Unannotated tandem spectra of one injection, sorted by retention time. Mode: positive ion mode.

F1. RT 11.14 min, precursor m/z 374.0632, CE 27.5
59.0014 24
71.0433 30
84.0289 26
97.0062 55
97.0088 34
98.9848 100
102.1285 28
129.9023 26
133.8412 27
159.0416 43
174.9926 37
176.9897 32
179.1245 26
179.8423 25
180.7894 27
213.1866 25
260.9059 27
304.7493 26

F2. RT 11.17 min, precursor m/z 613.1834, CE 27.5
73.0476 58
91.0581 100
97.0054 62
97.0088 99
133.1047 39
209.1027 38
228.9303 38
232.9091 31
239.0956 54
241.0927 44
287.0071 47
299.0617 43
301.0587 35
355.0706 70
356.0708 93
357.0693 65
358.0686 81
416.1293 35

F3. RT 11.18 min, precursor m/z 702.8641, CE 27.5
89.0603 3
90.9772 12
97.0084 4
133.0863 4
158.9643 18
226.9519 100

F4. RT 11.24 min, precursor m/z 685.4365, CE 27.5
66.0352 1
685.4371 100

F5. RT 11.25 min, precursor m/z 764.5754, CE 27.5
60.0817 5
102.1283 100

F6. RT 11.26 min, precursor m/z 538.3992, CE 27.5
97.0067 5
216.9233 3
252.2691 11
264.2691 81
282.2797 12
299.0622 3
538.3995 100

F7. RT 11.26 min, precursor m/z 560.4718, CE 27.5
87.0025 16
97.0079 100
102.1283 73
143.0167 21
196.0469 16
220.0487 20
220.9354 26
269.2484 31
288.9224 30
336.4052 19
344.1881 17
372.0021 20
454.7396 18
550.2308 18

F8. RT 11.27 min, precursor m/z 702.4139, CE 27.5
89.0605 7
90.9773 13
97.0060 8
97.0094 4
133.0862 8
158.9644 19
226.9519 100
362.9269 7
702.4138 17

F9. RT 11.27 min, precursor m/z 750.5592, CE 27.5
65.9361 6
65.9381 3
88.0765 6
88.1128 100
158.9646 3
216.9234 12
226.9518 10

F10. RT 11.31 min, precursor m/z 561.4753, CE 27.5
66.0158 13
66.0174 100
97.0067 34
102.1283 13
164.0869 9
167.0887 8
215.1142 11
225.1747 9
289.9307 9
317.3382 9
342.3963 9
348.7228 9
417.3027 10

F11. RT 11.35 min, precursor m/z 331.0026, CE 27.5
66.0050 8
66.0070 6
80.9486 4
98.9848 100
159.0420 25
174.9927 6
176.9896 10

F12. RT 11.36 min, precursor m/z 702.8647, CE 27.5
89.0604 5
90.9772 13
97.0076 4
133.0865 5
158.9646 17
226.9520 100
362.9268 4

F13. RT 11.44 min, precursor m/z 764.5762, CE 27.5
60.0817 5
97.0071 3
102.1284 100

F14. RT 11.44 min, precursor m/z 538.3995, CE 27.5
80.9489 6
90.9775 4
97.0056 4
97.0084 9
167.0557 4
206.8947 4
208.8915 8
216.9235 8
218.9208 5
223.0645 9
226.9526 4
252.2689 9
264.2692 100
282.2795 15
299.0626 12
301.0589 4
445.7258 4
538.3996 92

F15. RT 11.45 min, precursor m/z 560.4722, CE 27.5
90.9773 31
97.0061 84
102.1284 100
183.9919 26
187.8516 24
205.2641 22
218.0315 23
220.9352 28
269.2483 31
328.2535 26
332.6666 25
374.3732 29
399.3075 27
498.9030 24
542.4335 23

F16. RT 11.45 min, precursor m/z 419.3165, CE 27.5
57.0708 55
71.0864 100
80.9485 9
85.1020 51
97.0062 12
97.0091 6
100.0650 5
106.9997 5
107.0498 12
149.0237 62
164.9212 17
167.0342 10
191.0708 7
209.0813 9
263.7424 5
268.1905 6

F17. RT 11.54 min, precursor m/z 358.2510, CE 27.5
90.0660 8
91.0550 69
96.9225 22
97.0061 13
97.0090 10
102.1285 9
149.0236 45
159.0206 11
164.9210 100
175.0161 8
193.8333 9
195.1941 8
209.0807 9
215.0836 34
222.8798 77
232.9086 19
271.1461 9
275.1426 11

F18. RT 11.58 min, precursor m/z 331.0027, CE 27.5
80.9486 4
98.9848 100
159.0421 25
174.9926 4
176.9899 11

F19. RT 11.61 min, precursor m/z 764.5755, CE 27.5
60.0817 5
65.9347 3
65.9366 5
101.1079 3
102.1283 100
500.3963 3

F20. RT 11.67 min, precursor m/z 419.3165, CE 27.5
57.0708 47
71.0864 100
80.9485 8
85.1019 57
88.9552 6
97.0058 11
97.0087 12
107.0499 13
147.9987 6
149.0237 61
164.9213 7
167.0343 10
202.8793 6
209.0811 15
214.8642 5
222.8800 6
259.0714 7
307.1116 8

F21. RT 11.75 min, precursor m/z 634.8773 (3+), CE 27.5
158.9644 17
226.9520 100
259.1335 47
294.9395 4
315.1961 45
362.9276 11
529.4263 10
585.4895 5

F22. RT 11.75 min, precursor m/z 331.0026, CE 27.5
80.9486 6
97.0067 3
98.9848 100
116.9953 3
159.0421 24
174.9927 8
176.9898 12

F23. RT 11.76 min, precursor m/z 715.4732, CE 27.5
57.0708 21
97.0057 4
97.0089 5
363.2320 3
407.1665 4
463.2290 5
491.2239 10
545.2702 7
547.2863 29
601.3320 17
603.3488 57
657.3945 20
659.4113 100
715.4734 94

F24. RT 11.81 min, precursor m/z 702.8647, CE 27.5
89.0604 5
90.9771 11
97.0087 3
133.0862 5
158.9643 18
226.9519 100

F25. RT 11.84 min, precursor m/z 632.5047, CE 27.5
57.0707 13
97.0047 4
97.0076 17
227.1437 4
229.1240 4
279.1021 100
283.2061 7
283.2638 3
292.8637 4
300.8961 5
335.1644 70
339.1590 5
391.2275 15
395.2219 11

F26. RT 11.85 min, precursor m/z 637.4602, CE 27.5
51.9415 1
97.0062 2
97.0089 2
100.8641 1
176.1028 1
311.9607 1
412.8151 1
542.0963 1
581.2440 3
637.4603 100

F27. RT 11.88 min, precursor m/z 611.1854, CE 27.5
65.9987 76
73.0477 22
74.0973 100
75.1006 13
91.0581 50
97.0088 15
133.1048 15
167.0558 20
239.0951 47
240.0961 19
282.2799 16
285.0101 27
286.0098 13
299.0624 23
300.0631 12
355.0700 48
356.0712 78
416.1292 25

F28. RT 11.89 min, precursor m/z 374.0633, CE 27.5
97.0056 47
97.0085 70
98.0418 28
98.9848 100
102.1284 28
111.0453 29
113.0602 28
174.9929 38
213.1853 43
235.0494 34
370.0832 27

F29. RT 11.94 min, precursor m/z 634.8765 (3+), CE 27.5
158.9644 18
226.9519 100
259.1332 8
294.9396 4
315.1962 8
362.9271 9

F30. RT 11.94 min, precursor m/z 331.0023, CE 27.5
80.9487 4
97.0062 5
98.9848 100
116.9953 4
159.0421 27
174.9926 6
176.9897 13

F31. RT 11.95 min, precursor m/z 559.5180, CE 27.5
559.4291 1
559.4470 1
559.5189 100
559.6092 1

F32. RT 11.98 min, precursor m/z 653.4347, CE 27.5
56.9912 26
61.8884 24
65.9626 24
83.1181 23
97.0057 100
97.0092 79
123.0621 20
134.9254 19
197.2107 20
218.8568 22
229.1846 36
267.8103 24
326.1933 23
388.2262 30
434.7971 26
592.9139 24
653.4340 99

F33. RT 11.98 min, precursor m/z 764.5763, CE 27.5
60.0817 6
90.9773 3
101.1079 3
102.1284 100
226.9518 3

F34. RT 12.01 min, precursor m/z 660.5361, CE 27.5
51.9382 25
57.0708 32
91.8852 26
95.9971 26
97.0053 47
97.0087 100
131.1147 25
133.0864 25
190.1443 27
264.9412 29
283.2065 61
339.2897 42
364.1690 31
419.4330 30
619.4141 28

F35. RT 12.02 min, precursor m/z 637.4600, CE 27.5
73.9635 1
94.0278 1
97.0067 4
164.1571 1
169.1211 1
302.8311 1
308.2298 1
333.1850 1
387.8902 1
455.4395 1
622.4341 2
637.4607 100

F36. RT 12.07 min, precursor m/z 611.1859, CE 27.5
73.0475 21
74.0972 66
91.0581 49
97.0060 17
97.0087 24
133.1049 22
167.0560 21
209.1030 14
239.0953 58
240.0959 30
285.0102 32
286.0102 23
299.0627 31
300.0622 22
345.0669 22
355.0703 52
356.0709 100
420.0841 14

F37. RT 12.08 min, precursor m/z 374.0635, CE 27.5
57.0708 35
80.9626 27
84.0855 28
97.0068 100
98.9848 78
102.9203 30
162.8609 29
164.9212 35
174.9926 83
176.9901 59
213.1853 44
216.0432 29
220.9351 26
258.8962 33
290.7936 31
329.6905 29

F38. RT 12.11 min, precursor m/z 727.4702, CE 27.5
97.0071 1
226.9524 1
712.4455 1
727.4710 100

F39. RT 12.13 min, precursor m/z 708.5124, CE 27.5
55.0297 4
57.0708 3
66.0368 10
97.0070 3
300.8961 5
439.2047 13
495.2672 100
551.3301 89
555.3249 11
607.3927 49
611.3877 12
663.4547 13
667.4515 7

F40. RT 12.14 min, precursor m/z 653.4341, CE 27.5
72.9480 40
90.9774 73
93.8896 40
95.0717 41
95.9814 38
97.0067 100
99.0933 40
133.0864 39
216.8972 44
297.3064 51
393.0751 48
509.6942 44
530.5246 55
653.4296 91

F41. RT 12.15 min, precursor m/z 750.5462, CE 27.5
57.0707 11
80.9485 5
88.0764 7
88.0876 5
88.1128 100
90.9772 6
97.0071 8
158.9643 6
216.9232 43
226.0461 3
226.9520 29
342.8688 6
352.8990 4
425.1754 18
481.2387 68
537.3013 47
593.3619 8
676.6301 3

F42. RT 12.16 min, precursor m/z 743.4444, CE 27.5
80.9484 14
83.0286 10
97.0062 32
97.0092 19
158.9648 17
165.0724 12
226.9527 21
249.8057 13
256.8264 11
358.0976 11
398.4007 12
494.0920 11
602.9597 12
631.6841 13
743.4435 100

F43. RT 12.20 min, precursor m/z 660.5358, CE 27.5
57.0708 34
69.0501 13
90.9773 22
97.0063 100
97.0098 34
133.0863 21
154.1958 16
180.0695 19
228.9696 22
230.0908 15
307.3127 16
436.0878 17
548.2897 29
568.8221 21
602.3365 40
603.1152 16
604.3511 65
616.2313 16

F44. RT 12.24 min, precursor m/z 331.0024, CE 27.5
80.9486 5
97.0070 9
98.9848 100
159.0420 24
174.9929 7
176.9897 15

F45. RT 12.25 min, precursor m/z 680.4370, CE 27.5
56.9165 4
57.0708 4
439.2042 10
455.1808 13
456.1852 23
495.2672 66
511.2443 40
512.2478 100
551.3295 56
555.3245 5
607.3926 22
611.3867 5
663.4531 5
667.4498 4

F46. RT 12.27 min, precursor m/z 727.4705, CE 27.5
90.9773 1
97.0055 1
97.0086 1
158.9650 1
226.9523 1
514.2465 1
686.4479 1
712.4436 1
727.4713 100

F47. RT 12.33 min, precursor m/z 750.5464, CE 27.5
57.0708 6
65.9354 32
65.9373 5
80.9486 5
88.0877 8
88.1128 100
90.9773 7
97.0069 12
158.9645 12
216.9231 51
226.9517 34
342.8695 7
352.8988 5
410.8572 4
425.1760 5
481.2380 16
537.3004 16
593.3640 5

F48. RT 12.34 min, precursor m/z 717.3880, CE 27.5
52.9803 33
88.0841 30
90.9772 57
97.0079 100
109.9933 32
114.8854 27
120.8430 32
128.0198 27
137.9492 28
156.0868 31
158.9646 34
163.0711 28
236.8745 41
557.9890 39
583.7520 37
612.4922 39
659.4006 51

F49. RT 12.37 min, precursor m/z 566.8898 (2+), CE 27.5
90.9772 13
158.9644 21
226.9520 100
455.1813 6
511.2441 10

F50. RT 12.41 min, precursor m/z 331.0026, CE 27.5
66.0040 12
80.9487 4
97.0080 3
98.9848 100
159.0421 26
174.9926 6
176.9895 12

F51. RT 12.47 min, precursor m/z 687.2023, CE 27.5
66.0763 100
91.0581 59
97.0074 33
133.1048 22
167.0559 39
225.0438 16
239.0957 28
300.0624 19
356.0724 17
357.0706 17
358.0677 16
359.0291 36
360.0296 51
361.0267 46
362.0263 46
403.0721 18
419.0862 15
545.4579 21

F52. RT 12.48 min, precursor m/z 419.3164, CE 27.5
57.0708 41
71.0864 100
85.1019 66
90.9773 7
97.0062 13
107.0497 11
128.0199 6
147.9985 10
149.0238 57
164.9211 19
167.0338 9
182.9121 6
191.0709 7
209.0809 16
232.9089 7
246.8683 7
321.8730 6
356.6944 6

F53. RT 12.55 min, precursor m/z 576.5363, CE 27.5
53.0129 22
64.0500 23
89.0603 26
90.8802 26
97.0082 100
100.0483 19
128.9539 30
163.8232 25
179.2219 22
179.8987 23
186.0806 21
326.2903 24
417.6911 24
561.4166 24

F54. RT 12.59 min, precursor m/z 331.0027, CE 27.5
66.0137 9
66.0157 4
80.9486 5
97.0076 4
98.9848 100
159.0421 24
174.9926 8
176.9899 12

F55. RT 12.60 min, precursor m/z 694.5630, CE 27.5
51.9416 5
57.0708 6
65.9984 71
82.9456 7
90.9773 16
97.0070 22
158.9645 26
161.0963 8
216.9231 12
218.9202 44
226.9519 100
389.9053 6
495.2659 21
545.4581 30
545.4938 7
551.3288 20
607.3924 12

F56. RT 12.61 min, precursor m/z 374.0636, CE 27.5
57.8892 9
66.0785 100
97.0085 28
98.9849 41
174.9929 19
221.7626 9
236.9732 9
246.8122 10
248.8660 9
308.1787 9

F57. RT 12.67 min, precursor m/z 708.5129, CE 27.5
55.0297 4
97.0055 4
97.0089 5
226.9525 3
232.8972 5
232.9084 4
300.8960 14
368.8832 5
439.2043 14
495.2674 100
551.3302 92
555.3246 9
607.3930 49
611.3881 12
663.4546 12
667.4508 8

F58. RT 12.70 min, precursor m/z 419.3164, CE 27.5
57.0708 42
68.9093 4
71.0864 100
80.9486 7
85.1019 49
90.9774 6
97.0088 11
107.0497 17
147.9986 10
149.0237 54
164.9210 10
191.0703 6
209.0813 18
215.9857 6
253.9750 5
307.1103 7
372.7787 5

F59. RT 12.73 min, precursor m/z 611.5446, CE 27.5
67.9474 2
67.9495 4
91.0580 7
97.0061 2
133.1047 2
167.0558 2
239.0955 4
240.0962 2
285.0108 3
286.0107 2
299.0625 4
300.0633 2
347.3370 2
355.0710 5
356.0711 5
357.0694 2
419.9943 2
611.5445 100

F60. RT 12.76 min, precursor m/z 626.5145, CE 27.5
66.0503 40
73.0476 12
91.0580 25
158.9645 16
167.0558 39
209.1028 21
218.9203 33
225.0435 78
226.0432 17
226.9519 40
227.0393 28
239.0954 100
240.0954 31
241.0915 40
295.1036 14
299.0621 26
300.0633 11
301.0587 18

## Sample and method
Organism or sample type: Homo sapiens
Acquired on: Thermo Q Exactive Orbitrap
Run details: extract: hexane phase; treatment: adipogenic differentiation cocktail; method: hexane phase; reversed phase C18; positive mode; time: day 0; material: Adipocyte spheroids; strain: TERT-hWA
Dataset: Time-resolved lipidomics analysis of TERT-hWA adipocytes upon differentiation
